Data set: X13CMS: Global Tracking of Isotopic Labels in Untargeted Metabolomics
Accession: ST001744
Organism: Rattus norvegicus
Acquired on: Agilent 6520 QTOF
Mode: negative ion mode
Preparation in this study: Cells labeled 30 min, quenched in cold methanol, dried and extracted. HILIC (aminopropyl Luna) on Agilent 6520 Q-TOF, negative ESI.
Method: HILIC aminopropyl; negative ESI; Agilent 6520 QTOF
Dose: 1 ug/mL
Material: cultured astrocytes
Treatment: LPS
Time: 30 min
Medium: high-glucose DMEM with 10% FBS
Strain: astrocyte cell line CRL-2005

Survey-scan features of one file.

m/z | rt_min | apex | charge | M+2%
1550.086 | 1.92 | 2.8e3 | 1 | -
788.530 | 1.92 | 2.5e3 | - | -
235.175 | 1.94 | 7.1e3 | - | -
956.614 | 1.94 | 3.4e3 | - | -
313.089 | 1.94 | 2.7e3 | - | -
806.560 | 1.95 | 8.8e3 | 1 | -
826.522 | 1.95 | 8.6e3 | 1 | -
159.101 | 1.95 | 4.9e3 | - | -
115.074 | 1.95 | 4.4e3 | - | -
942.607 | 1.95 | 4.4e3 | 1 | -
970.635 | 1.95 | 2.9e3 | 1 | -
906.575 | 1.95 | 2.9e3 | - | -
904.534 | 1.95 | 2.7e3 | - | -
405.304 | 1.95 | 2.5e3 | - | -
1524.070 | 1.95 | 2.3e3 | - | -
938.607 | 1.95 | 2.3e3 | - | -
968.619 | 1.95 | 2.3e3 | 1 | -
232.117 | 1.97 | 1.1e4 | - | -
848.585 | 1.97 | 1.0e4 | 1 | -
86.025 | 1.97 | 9.3e3 | - | -
238.106 | 1.97 | 8.0e3 | - | -
854.550 | 1.97 | 7.0e3 | 1 | -
377.302 | 1.97 | 6.5e3 | - | -
778.540 | 1.97 | 6.0e3 | 1 | 43
137.059 | 1.97 | 4.3e3 | - | -
834.575 | 1.97 | 2.9e3 | - | -
882.577 | 1.97 | 2.6e3 | - | -
167.063 | 1.98 | 7.0e3 | - | -
135.045 | 1.98 | 6.9e3 | - | -
120.056 | 1.98 | 2.4e3 | - | -
112.040 | 1.98 | 2.3e3 | - | -
74.992 | 2.00 | 9.3e3 | - | -
369.308 | 2.00 | 8.4e3 | - | -
610.358 | 2.00 | 8.2e3 | - | -
102.055 | 2.00 | 7.9e3 | - | -
494.318 | 2.00 | 4.8e3 | - | -
633.355 | 2.00 | 4.3e3 | - | -
174.057 | 2.00 | 4.3e3 | - | -
130.086 | 2.00 | 4.1e3 | - | -
751.535 | 2.00 | 3.7e3 | - | -
545.311 | 2.00 | 3.6e3 | - | -
852.606 | 2.00 | 3.2e3 | - | -
43.019 | 2.00 | 2.6e3 | - | -
228.197 | 2.00 | 2.2e3 | - | -
694.950 | 2.02 | 1.1e4 | - | -
742.529 | 2.02 | 1.0e4 | 1 | -
534.297 | 2.02 | 1.0e4 | - | -
616.323 | 2.02 | 1.0e4 | 1 | -
644.954 | 2.02 | 9.2e3 | - | -
744.947 | 2.02 | 9.0e3 | - | -
749.520 | 2.02 | 8.6e3 | - | -
714.495 | 2.02 | 8.1e3 | - | -
738.500 | 2.02 | 7.2e3 | 1 | -
774.531 | 2.02 | 7.1e3 | 1 | -
794.943 | 2.02 | 7.1e3 | - | -
544.962 | 2.02 | 7.1e3 | - | -
594.958 | 2.02 | 6.4e3 | - | -
772.515 | 2.02 | 6.3e3 | 1 | -
98.024 | 2.02 | 6.2e3 | - | -
552.322 | 2.02 | 6.1e3 | - | -
668.293 | 2.02 | 5.6e3 | - | -
776.541 | 2.02 | 5.3e3 | - | -
530.296 | 2.02 | 4.3e3 | - | -
696.329 | 2.02 | 4.0e3 | - | -
116.070 | 2.02 | 3.9e3 | - | -
721.413 | 2.02 | 3.6e3 | - | -
680.402 | 2.02 | 3.6e3 | - | -
614.324 | 2.02 | 3.0e3 | - | -
674.381 | 2.02 | 2.9e3 | - | -
744.408 | 2.02 | 2.5e3 | - | -
254.217 | 2.02 | 2.5e3 | - | -
400.242 | 2.03 | 9.0e3 | - | -
706.393 | 2.03 | 7.6e3 | 1 | -
325.181 | 2.03 | 7.5e3 | - | -
398.262 | 2.03 | 6.1e3 | - | -
484.298 | 2.03 | 5.9e3 | - | -
734.408 | 2.03 | 5.5e3 | - | -
444.969 | 2.03 | 5.0e3 | - | -
670.369 | 2.03 | 4.5e3 | 1 | -
740.511 | 2.03 | 4.4e3 | - | -
702.401 | 2.03 | 4.3e3 | - | -
736.481 | 2.03 | 3.6e3 | - | -
731.403 | 2.03 | 3.4e3 | - | -
732.408 | 2.03 | 3.4e3 | - | -
367.353 | 2.03 | 2.7e3 | - | -
728.389 | 2.03 | 2.4e3 | - | -
485.294 | 2.03 | 2.3e3 | - | -
452.232 | 2.05 | 7.9e3 | - | -
234.077 | 2.05 | 6.6e3 | - | -
375.264 | 2.05 | 5.5e3 | - | -
394.972 | 2.05 | 5.3e3 | - | -
511.344 | 2.05 | 4.6e3 | - | -
131.037 | 2.05 | 2.9e3 | - | -
165.054 | 2.06 | 1.0e4 | - | -
311.164 | 2.06 | 6.2e3 | - | -
344.983 | 2.06 | 4.9e3 | - | -
844.566 | 2.06 | 3.9e3 | - | -
130.990 | 2.06 | 2.9e3 | - | -
154.060 | 2.06 | 2.8e3 | - | -
366.153 | 2.06 | 2.7e3 | - | -
267.229 | 2.06 | 2.6e3 | - | -
265.143 | 2.06 | 2.6e3 | - | -
269.245 | 2.08 | 7.6e3 | - | -
473.204 | 2.08 | 5.9e3 | - | -
626.405 | 2.08 | 5.1e3 | - | -
120.018 | 2.08 | 5.1e3 | - | -
627.404 | 2.08 | 3.8e3 | - | -
380.248 | 2.08 | 2.5e3 | - | -
261.134 | 2.09 | 7.9e3 | 1 | -
600.382 | 2.09 | 5.5e3 | 1 | -
75.962 | 2.09 | 3.7e3 | - | -
149.091 | 2.09 | 3.5e3 | - | -
230.986 | 2.09 | 3.1e3 | - | -
375.221 | 2.11 | 8.2e3 | - | -
194.985 | 2.11 | 7.9e3 | - | -
313.126 | 2.11 | 7.3e3 | 1 | -
490.298 | 2.11 | 3.8e3 | - | -
100.987 | 2.11 | 3.4e3 | - | -
451.153 | 2.11 | 3.1e3 | - | -
431.325 | 2.11 | 2.9e3 | - | -
353.138 | 2.11 | 2.7e3 | - | -
243.080 | 2.11 | 2.6e3 | - | -
716.596 | 2.11 | 2.5e3 | - | -
396.266 | 2.11 | 2.3e3 | - | -
235.177 | 2.11 | 2.2e3 | - | -
275.104 | 2.12 | 7.3e3 | - | -
244.984 | 2.12 | 6.5e3 | - | -
145.053 | 2.12 | 5.8e3 | - | -
132.998 | 2.12 | 2.9e3 | - | -
180.993 | 2.12 | 2.8e3 | - | -
262.071 | 2.12 | 2.5e3 | - | -
241.214 | 2.14 | 7.9e3 | - | -
194.055 | 2.14 | 4.3e3 | - | -
294.981 | 2.14 | 3.8e3 | - | -
747.491 | 2.14 | 3.1e3 | - | -
228.201 | 2.14 | 2.5e3 | - | -
202.054 | 2.14 | 2.3e3 | - | -
288.153 | 2.14 | 2.3e3 | - | -
180.056 | 2.14 | 2.2e3 | - | -
225.076 | 2.16 | 2.8e3 | - | -
156.945 | 2.16 | 2.5e3 | - | -
144.990 | 2.17 | 6.8e3 | - | -
196.993 | 2.17 | 5.8e3 | - | -
157.000 | 2.17 | 4.3e3 | - | -
136.936 | 2.17 | 3.9e3 | - | -
195.039 | 2.17 | 3.4e3 | - | -
379.248 | 2.19 | 8.8e3 | - | -
334.141 | 2.19 | 2.8e3 | - | -
277.118 | 2.20 | 4.7e3 | - | -
351.094 | 2.20 | 3.4e3 | - | -
114.054 | 2.20 | 2.7e3 | - | -
330.992 | 2.20 | 2.5e3 | - | -
98.971 | 2.20 | 2.3e3 | - | -
502.144 | 2.22 | 7.0e3 | 1 | -
151.040 | 2.22 | 6.6e3 | - | -
794.540 | 2.22 | 3.3e3 | - | -
562.952 | 2.23 | 2.4e3 | - | -
150.005 | 2.23 | 2.2e3 | - | -
451.148 | 2.25 | 7.4e3 | 1 | -
74.025 | 2.25 | 5.5e3 | - | -
220.062 | 2.25 | 4.3e3 | - | -
192.068 | 2.25 | 3.2e3 | - | -
265.130 | 2.25 | 2.7e3 | - | -
353.135 | 2.25 | 2.6e3 | - | -
288.069 | 2.25 | 2.4e3 | - | -
506.283 | 2.27 | 9.3e3 | 1 | -
193.101 | 2.27 | 6.8e3 | - | -
530.284 | 2.27 | 4.1e3 | - | -
155.945 | 2.27 | 3.1e3 | - | -
165.048 | 2.27 | 2.5e3 | - | -
185.148 | 2.27 | 2.3e3 | - | -
235.116 | 2.28 | 5.4e3 | - | -
234.920 | 2.28 | 3.0e3 | - | -
223.053 | 2.28 | 2.6e3 | - | -
181.058 | 2.30 | 2.7e3 | - | -
232.922 | 2.31 | 5.1e3 | - | -
250.072 | 2.31 | 3.4e3 | - | -
147.030 | 2.31 | 2.7e3 | - | -
291.099 | 2.33 | 4.6e3 | - | -
217.033 | 2.33 | 3.8e3 | - | -
78.034 | 2.33 | 3.3e3 | - | -
235.175 | 2.36 | 2.8e3 | - | -
344.989 | 2.38 | 2.2e3 | - | -
263.109 | 2.38 | 2.2e3 | - | -
215.032 | 2.39 | 7.7e3 | - | -
763.546 | 2.39 | 4.4e3 | - | -
246.075 | 2.39 | 4.2e3 | - | -
286.098 | 2.39 | 3.0e3 | - | -
204.122 | 2.41 | 7.3e3 | - | -
225.073 | 2.41 | 2.8e3 | - | -
211.131 | 2.42 | 4.3e3 | - | -
480.271 | 2.42 | 3.6e3 | - | -
263.053 | 2.42 | 3.0e3 | - | -
226.170 | 2.42 | 2.9e3 | - | -
279.227 | 2.42 | 2.3e3 | - | -
249.036 | 2.44 | 4.3e3 | - | -
261.054 | 2.44 | 4.3e3 | - | -
698.395 | 2.44 | 3.8e3 | - | -
208.933 | 2.44 | 3.4e3 | - | -
417.069 | 2.44 | 3.1e3 | - | -
